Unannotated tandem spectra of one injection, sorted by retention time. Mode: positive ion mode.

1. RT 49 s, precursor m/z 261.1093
(132.0973 2)
(144.0910 3)
(177.0773 1)
(189.1073 4)
(195.9695 5)
(197.1347 8)
(200.1332 3)
(231.0425 5)
(237.9952 3)
(243.1394 16)
(244.0249 2)
(244.0673 5)
(244.1195 6)
(255.9775 3)
(259.0991 5)
(261.1088 100)

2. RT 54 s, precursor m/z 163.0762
(99.0701 27)
(105.0339 100)
(106.0413 25)
(145.0823 21)

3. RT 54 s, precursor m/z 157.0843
(95.0901 12)
(110.1080 13)
(114.9744 9)
(115.9696 11)
(141.0880 17)
(157.0835 100)

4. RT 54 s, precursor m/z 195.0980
(89.0504 65)
(89.0727 45)
(105.0348 68)
(107.0764 89)
(132.9069 46)
(148.0735 76)
(150.8764 22)
(151.0952 100)
(179.1359 30)

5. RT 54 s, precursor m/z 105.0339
(104.0942 23)
(104.1170 5)
(105.0015 8)
(105.0357 100)
(105.0733 34)

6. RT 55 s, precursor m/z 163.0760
(105.0343 34)
(122.1004 5)
(163.0721 100)

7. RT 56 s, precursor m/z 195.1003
(85.0835 11)
(95.0604 26)
(107.0732 5)
(135.0437 15)
(153.0593 17)
(195.0964 100)

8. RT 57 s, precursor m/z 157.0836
(93.0710 18)
(124.9971 8)
(131.9717 21)
(157.0865 100)

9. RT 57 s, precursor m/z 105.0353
(105.0355 100)
(105.0731 25)

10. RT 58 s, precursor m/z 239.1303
(95.0849 17)
(105.0213 11)
(105.0320 14)
(106.0394 10)
(162.9347 16)
(163.0768 100)
(164.0792 40)
(193.1663 7)
(195.0372 15)
(197.0437 11)
(217.0325 12)
(233.0683 11)

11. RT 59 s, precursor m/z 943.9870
(274.0775 9)
(355.0851 7)
(365.9191 9)
(434.9434 7)
(481.6678 5)
(526.9279 8)
(531.2957 12)
(606.8148 7)
(609.3301 5)
(630.2072 5)
(657.9886 5)
(663.3445 6)
(692.0574 6)
(743.9474 4)
(754.6038 10)
(892.8226 6)
(902.9404 6)
(943.9883 100)

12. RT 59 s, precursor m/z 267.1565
(136.0571 79)
(151.1444 100)
(175.0789 80)
(191.0339 68)
(245.0140 61)
(245.0629 89)
(249.1285 58)

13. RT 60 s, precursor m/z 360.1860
(97.0655 12)
(105.0363 20)
(111.0509 8)
(142.0188 8)
(148.0903 7)
(151.0334 9)
(163.0739 100)
(164.0722 28)
(178.0926 7)
(191.0401 5)
(195.1023 5)
(219.1047 8)
(246.9801 7)
(278.1022 6)
(339.2032 6)
(343.1454 10)
(358.0573 8)
(358.2395 6)

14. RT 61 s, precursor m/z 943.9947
(229.1241 5)
(324.9431 16)
(337.0584 12)
(337.1195 9)
(341.9409 8)
(402.1190 9)
(481.0504 8)
(565.9800 7)
(592.9946 11)
(688.3021 8)
(775.7029 9)
(778.7859 8)
(789.9849 7)
(837.8680 7)
(919.8187 5)
(920.7303 6)
(940.4283 8)
(943.9889 100)

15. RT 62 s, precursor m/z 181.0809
(109.0908 8)
(141.9446 7)
(159.9441 10)
(159.9721 16)
(165.1084 12)
(181.0807 100)

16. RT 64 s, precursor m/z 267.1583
(160.9986 12)
(178.9865 19)
(197.0150 15)
(199.0315 12)
(207.1033 16)
(218.2243 4)
(226.0198 12)
(236.8794 9)
(249.1155 16)
(250.1436 15)
(250.2327 21)
(251.1315 9)
(263.0732 23)
(267.1553 100)

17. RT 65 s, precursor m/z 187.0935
(85.0699 7)
(109.0826 25)
(116.0043 16)
(123.0893 5)
(141.0766 16)
(142.0904 24)
(144.1441 17)
(167.1066 17)
(169.0369 14)
(170.0795 18)
(187.0937 100)

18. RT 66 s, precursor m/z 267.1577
(105.0338 8)
(111.1064 7)
(215.0277 6)
(233.0649 26)
(245.0402 19)
(247.2215 26)
(250.0810 26)
(261.0351 23)
(263.0807 36)
(265.1466 6)
(267.1613 100)

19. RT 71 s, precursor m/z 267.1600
(144.1072 42)
(149.8354 6)
(197.0188 15)
(207.0581 47)
(215.0624 29)
(242.9885 15)
(245.0355 28)
(249.1523 20)
(265.2554 25)
(267.1592 100)

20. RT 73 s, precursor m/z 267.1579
(155.1402 100)
(183.1427 96)
(195.1771 24)
(207.0218 96)
(225.1131 88)
(263.0371 74)

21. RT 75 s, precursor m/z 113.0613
(113.0606 100)

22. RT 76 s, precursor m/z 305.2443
(174.0419 25)
(224.1268 28)
(283.0237 18)
(286.1904 20)
(292.9870 25)
(305.2415 100)

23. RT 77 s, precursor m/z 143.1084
(91.0589 6)
(107.0884 25)
(125.0674 11)
(125.0959 37)
(126.1014 9)
(143.1092 100)

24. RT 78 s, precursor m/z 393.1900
(183.0659 9)
(183.1014 14)
(188.0721 5)
(205.0802 7)
(216.0876 6)
(233.0775 100)
(234.0714 21)
(235.0646 15)
(239.0917 5)
(244.8624 7)
(271.0577 4)
(311.1161 5)
(329.1732 7)
(370.1953 6)
(371.2086 5)
(388.2267 5)
(390.8589 6)
(391.1783 10)

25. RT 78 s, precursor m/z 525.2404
(105.0027 7)
(130.8718 4)
(149.0614 6)
(183.0820 7)
(206.0879 6)
(213.0345 4)
(229.0128 5)
(233.0690 5)
(235.0932 6)
(315.0791 4)
(316.1867 5)
(337.0988 33)
(340.1036 5)
(365.1382 100)
(366.1351 42)
(368.1446 4)
(459.0911 4)
(481.2807 5)

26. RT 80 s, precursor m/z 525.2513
(163.0735 4)
(249.0137 4)
(251.0165 3)
(280.0865 3)
(296.9903 3)
(297.0175 3)
(307.1088 3)
(337.1092 14)
(351.0063 4)
(356.2117 4)
(365.0727 11)
(365.1345 100)
(366.0342 4)
(366.1496 15)
(367.1356 7)
(372.9955 3)
(443.1291 3)
(481.3236 3)

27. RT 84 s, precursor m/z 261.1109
(143.1059 2)
(168.0274 7)
(261.1097 100)

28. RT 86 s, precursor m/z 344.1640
(98.9826 5)
(105.0326 28)
(106.0352 12)
(163.0255 6)
(163.0746 100)
(164.0786 18)
(183.0979 44)
(184.1004 6)
(227.0767 5)
(281.0988 3)
(342.1442 6)

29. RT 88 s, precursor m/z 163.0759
(105.0349 58)
(163.0782 100)

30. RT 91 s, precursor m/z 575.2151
(151.0385 6)
(155.0249 7)
(164.1091 6)
(181.0354 5)
(233.0297 5)
(233.0756 8)
(246.0665 8)
(261.1078 27)
(262.1180 7)
(282.0583 5)
(337.0418 9)
(337.1008 62)
(338.1144 10)
(364.9944 5)
(365.1318 100)
(366.1452 20)
(367.1439 5)
(505.1693 6)

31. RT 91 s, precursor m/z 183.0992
(85.0918 3)
(123.0803 8)
(142.9542 12)
(167.0816 7)
(181.0797 11)
(183.1005 100)

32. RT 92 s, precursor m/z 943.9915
(275.0815 6)
(408.9652 8)
(417.1092 5)
(488.1930 4)
(526.9648 6)
(546.8792 10)
(653.0262 4)
(677.9950 10)
(678.9700 5)
(705.1633 3)
(720.3329 6)
(734.4512 6)
(781.2451 4)
(862.1934 11)
(881.3045 7)
(913.5683 3)
(940.9510 9)
(943.9822 100)

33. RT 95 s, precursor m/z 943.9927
(105.0230 9)
(233.0823 11)
(462.8862 7)
(466.9984 9)
(478.1649 4)
(480.4758 13)
(607.1589 7)
(629.9780 5)
(657.9447 7)
(854.1149 2)
(862.0863 6)
(942.1365 7)
(943.9943 100)

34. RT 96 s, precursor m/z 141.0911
(96.0949 14)
(97.0657 48)
(113.0495 15)
(113.0885 22)
(123.0816 6)
(131.9683 14)
(141.0945 100)

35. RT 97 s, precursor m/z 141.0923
(87.9484 46)
(95.0889 36)
(97.0665 100)
(123.0751 48)
(130.9601 34)

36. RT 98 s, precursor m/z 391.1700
(149.0282 17)
(149.0577 12)
(181.0680 9)
(199.0945 9)
(213.0114 12)
(232.9829 8)
(233.0242 7)
(233.0796 100)
(234.0189 14)
(234.0654 9)
(235.0919 10)
(251.0398 14)
(266.9617 13)
(279.1537 10)
(280.1646 8)
(302.9477 8)
(335.1394 8)
(347.1512 11)

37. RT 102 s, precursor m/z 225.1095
(85.0686 26)
(121.1065 26)
(159.9725 17)
(182.0866 12)
(192.0647 23)
(201.0842 14)
(207.0834 10)
(207.1151 11)
(225.1105 100)

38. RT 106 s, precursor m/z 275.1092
(111.0444 26)
(147.9802 19)
(169.0957 8)
(198.0076 10)
(211.0202 10)
(224.0784 14)
(252.0364 11)
(269.0508 15)
(275.1093 100)

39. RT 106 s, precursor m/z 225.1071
(107.0457 23)
(124.0809 45)
(135.1159 100)
(181.0927 63)
(195.0308 65)
(205.0216 30)
(208.1352 65)

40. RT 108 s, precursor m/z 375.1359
(105.0299 26)
(148.0512 23)
(149.0617 100)
(179.0678 25)
(189.0551 21)
(201.0287 24)
(219.0691 24)
(225.0735 26)
(255.0891 23)
(263.0069 21)
(313.1148 16)
(330.1276 20)
(342.9957 14)
(346.1309 22)
(353.1603 24)
(355.1912 16)

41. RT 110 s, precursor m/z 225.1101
(127.1199 6)
(132.9409 3)
(137.1272 2)
(197.1156 6)
(207.0708 5)
(221.0525 6)
(225.1083 100)

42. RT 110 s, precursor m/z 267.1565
(95.0519 100)
(155.0706 69)
(155.1013 73)
(209.0725 63)
(235.0943 21)
(246.1039 55)
(250.1877 82)
(257.0442 57)
(259.0513 54)

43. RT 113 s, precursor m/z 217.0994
(84.9606 38)
(105.0385 33)
(144.0740 29)
(158.9876 15)
(160.9932 12)
(181.0740 12)
(183.1091 16)
(199.1465 10)
(215.0136 27)
(217.0971 100)

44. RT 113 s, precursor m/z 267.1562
(105.0381 14)
(126.0538 20)
(170.1210 13)
(178.0263 11)
(181.0802 9)
(209.0747 14)
(217.1027 10)
(221.0825 8)
(239.1416 10)
(247.0698 8)
(248.1110 4)
(248.2370 9)
(249.1411 16)
(249.1859 11)
(250.0649 14)
(259.0754 7)
(265.2626 14)
(267.1559 100)

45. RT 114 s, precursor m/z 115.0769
(97.0617 21)
(115.0756 100)

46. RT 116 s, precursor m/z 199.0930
(99.0800 18)
(105.0301 6)
(123.0155 7)
(181.0542 10)
(181.0782 17)
(182.0907 14)
(183.1021 23)
(199.0919 100)

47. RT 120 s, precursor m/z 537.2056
(213.1243 3)
(223.1000 5)
(225.1161 8)
(233.0771 4)
(237.0654 3)
(245.0635 4)
(291.0511 7)
(303.0609 3)
(326.2029 3)
(336.9274 3)
(337.0283 7)
(337.1026 100)
(338.1034 29)
(339.1083 13)
(342.9667 3)
(357.0938 4)
(365.1440 5)
(465.1684 4)

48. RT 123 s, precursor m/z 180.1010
(121.0550 73)
(121.0634 100)
(137.0673 74)
(161.1010 77)
(162.0536 34)
(162.1224 47)

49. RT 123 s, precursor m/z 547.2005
(128.1113 2)
(163.0382 3)
(233.0791 13)
(337.0544 13)
(337.1073 100)
(338.1083 15)
(339.0658 2)
(339.1078 4)
(365.1427 6)
(545.1924 2)

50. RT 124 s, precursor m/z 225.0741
(109.0644 12)
(164.0678 8)
(165.0791 7)
(187.0676 8)
(191.1449 10)
(199.1463 8)
(209.0797 5)
(215.0219 10)
(218.2528 2)
(222.7746 3)
(225.0713 100)

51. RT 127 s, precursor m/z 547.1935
(233.0464 6)
(233.0770 12)
(234.0881 3)
(235.0881 4)
(243.0307 2)
(253.0256 2)
(285.1706 2)
(337.0387 6)
(337.1034 100)
(338.0473 3)
(338.1053 27)
(339.1039 4)
(359.1888 2)
(527.0160 3)

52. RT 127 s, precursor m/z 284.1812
(89.0629 64)
(95.0898 85)
(97.1044 73)
(133.0820 73)
(153.1322 93)
(160.9877 62)
(163.1368 62)
(177.1124 94)
(177.1639 64)
(191.1814 72)
(195.1281 66)
(209.1768 78)
(238.9819 60)
(239.0572 74)
(247.1705 66)
(247.2409 83)
(265.1611 74)
(265.2693 100)

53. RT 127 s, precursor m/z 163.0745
(105.0134 13)
(105.0347 44)
(105.9830 5)
(108.0900 6)
(163.0784 100)

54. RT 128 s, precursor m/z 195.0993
(76.0691 17)
(91.0545 12)
(97.0650 12)
(145.0289 10)
(159.1143 11)
(179.1308 4)
(195.0955 100)

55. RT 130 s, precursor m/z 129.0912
(83.0800 24)
(111.0773 50)
(112.0895 21)
(129.0931 100)

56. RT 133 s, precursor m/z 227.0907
(93.0663 12)
(95.0505 12)
(105.0377 10)
(109.0957 10)
(128.1155 10)
(149.0268 9)
(149.0513 9)
(163.9328 9)
(165.1243 9)
(166.0630 12)
(167.0736 9)
(179.0648 13)
(185.0286 12)
(191.1412 9)
(209.0851 9)
(211.0944 14)
(218.0180 12)
(227.0873 100)

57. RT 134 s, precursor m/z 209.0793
(96.0902 39)
(99.0440 58)
(113.9939 28)
(149.0607 100)
(166.0608 23)
(168.0506 25)
(173.1002 23)
(179.0404 29)
(179.0608 29)
(191.0951 24)

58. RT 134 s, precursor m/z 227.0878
(125.0930 10)
(127.1159 15)
(149.0499 11)
(163.0453 30)
(166.0522 15)
(166.0695 16)
(167.0522 15)
(177.0072 18)
(178.0629 46)
(179.0751 14)
(193.0668 10)
(194.0611 13)
(209.0843 28)
(209.1205 16)
(210.1345 12)
(211.0796 13)
(217.1199 11)
(227.0849 100)

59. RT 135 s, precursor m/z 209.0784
(121.0668 3)
(121.0858 1)
(149.0616 13)
(192.0690 2)
(194.0622 5)
(209.0777 100)

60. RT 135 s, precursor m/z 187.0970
(94.0550 12)
(95.0762 18)
(108.0029 12)
(123.0773 20)
(141.0941 8)
(151.0729 14)
(154.0518 13)
(164.1196 13)
(169.0745 22)
(187.1003 100)

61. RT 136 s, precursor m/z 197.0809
(95.0305 59)
(99.0387 48)
(105.0116 75)
(145.0799 50)
(151.0293 44)
(152.0604 12)
(167.0587 28)
(179.0667 66)
(181.0819 100)
(182.0562 49)

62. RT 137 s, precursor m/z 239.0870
(85.1025 6)
(105.0146 9)
(105.0320 16)
(117.0864 9)
(135.0364 7)
(163.0048 9)
(163.0744 100)
(164.0868 9)
(175.0556 6)
(176.0563 7)
(181.0482 8)
(203.0939 12)
(233.0748 6)

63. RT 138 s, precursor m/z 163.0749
(105.0344 100)
(106.0162 5)
(106.9661 3)
(159.9890 14)
(163.0780 95)

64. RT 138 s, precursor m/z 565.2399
(138.0579 3)
(187.0913 4)
(250.9913 4)
(251.1243 100)
(252.1296 11)
(253.1233 5)
(273.0849 4)
(285.0345 4)
(303.0878 12)
(313.0533 4)
(337.0893 15)
(337.1121 12)
(338.0914 5)
(338.1105 5)
(357.0103 4)
(365.1350 8)
(366.0739 3)
(563.1671 5)

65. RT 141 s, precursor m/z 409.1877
(127.0402 3)
(163.0482 3)
(163.0717 3)
(179.0818 4)
(185.0319 2)
(209.1197 3)
(251.1105 6)
(255.0780 3)
(283.0146 3)
(299.1244 2)
(307.1141 2)
(339.2114 3)
(357.2100 3)
(366.1767 3)
(391.1924 11)
(392.1802 3)
(407.1833 7)
(409.1854 100)

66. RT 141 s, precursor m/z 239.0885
(95.0877 13)
(95.9724 9)
(105.0353 34)
(106.0411 14)
(126.0237 11)
(137.1349 8)
(156.0646 11)
(163.0774 87)
(164.0828 11)
(165.0538 28)
(179.1302 10)
(181.0442 9)
(193.1268 12)
(221.0533 7)
(221.1185 17)
(223.1190 9)
(223.1399 7)
(239.0864 100)

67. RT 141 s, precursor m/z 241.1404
(80.0541 15)
(127.0774 14)
(132.1042 13)
(136.0322 15)
(143.0550 17)
(159.1131 20)
(161.1370 14)
(163.0720 22)
(177.0861 16)
(180.1200 16)
(195.1083 18)
(198.1114 13)
(223.0946 13)
(223.1351 14)
(224.1142 13)
(225.1498 15)
(233.0690 14)
(241.1411 100)

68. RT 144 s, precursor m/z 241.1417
(93.0673 14)
(99.0813 14)
(107.0825 9)
(109.0484 20)
(113.0138 17)
(127.1174 8)
(149.1001 11)
(163.1433 11)
(181.0893 9)
(199.0675 10)
(207.1428 15)
(217.0387 9)
(217.0820 9)
(223.0443 10)
(223.0846 15)
(223.1257 9)
(236.0577 13)
(241.1389 100)

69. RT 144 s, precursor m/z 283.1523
(81.0717 8)
(107.0834 8)
(110.0624 8)
(123.0628 8)
(125.0983 10)
(129.1220 8)
(135.1154 8)
(136.1137 8)
(165.0931 15)
(180.1648 10)
(185.1314 8)
(237.0296 8)
(247.2540 14)
(261.0603 8)
(265.1423 14)
(265.2589 9)
(281.1435 14)
(283.1505 100)

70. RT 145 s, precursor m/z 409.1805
(101.0633 9)
(164.0752 10)
(183.0630 8)
(213.0906 8)
(221.0122 10)
(225.1001 9)
(237.1058 12)
(251.1210 11)
(265.1591 11)
(268.0710 8)
(331.1755 10)
(337.1987 8)
(348.1737 9)
(379.0534 10)
(407.0822 9)
(407.1414 12)
(407.1893 37)
(409.1830 100)

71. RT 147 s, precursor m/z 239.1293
(95.0468 30)
(105.0358 30)
(106.0292 36)
(121.1060 23)
(125.0938 30)
(127.0622 31)
(133.0655 37)
(163.0455 34)
(163.0733 100)
(174.1509 29)
(186.1080 29)
(198.0686 30)
(205.1150 20)
(211.0654 33)
(223.0746 35)
(223.1068 37)
(223.1653 31)
(236.9604 21)

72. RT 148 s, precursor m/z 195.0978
(102.9721 18)
(105.0379 20)
(120.0805 23)
(123.0454 15)
(148.0794 32)
(153.1264 13)
(159.1160 26)
(176.0667 32)
(176.1382 26)
(177.1006 14)
(179.0067 15)
(195.1006 100)

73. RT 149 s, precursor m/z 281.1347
(123.0797 10)
(129.0947 7)
(157.0191 7)
(157.1215 7)
(167.1439 11)
(169.1027 6)
(171.1404 8)
(197.1550 8)
(205.0826 8)
(219.1251 7)
(235.0212 9)
(247.0613 9)
(247.1279 10)
(247.2490 7)
(263.0409 10)
(265.1368 28)
(279.1133 6)
(281.1346 100)

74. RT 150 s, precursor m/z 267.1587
(125.0986 18)
(145.0662 18)
(159.0816 16)
(172.0536 20)
(189.1358 17)
(203.0740 28)
(207.0879 31)
(209.1105 32)
(231.1178 29)
(245.0442 17)
(245.1007 20)
(249.0388 18)
(249.1059 100)
(249.1470 21)
(250.1197 57)
(251.0694 23)
(259.1228 19)
(261.0694 26)

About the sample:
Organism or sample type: Homo sapiens
Instrument: maXis
Run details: treatment: decomposition of donor body outdoors; material: skin swab; clinical group: deceased; extract: 80% methanol; method: reverse phase C18, positive ESI, maXis II
Title: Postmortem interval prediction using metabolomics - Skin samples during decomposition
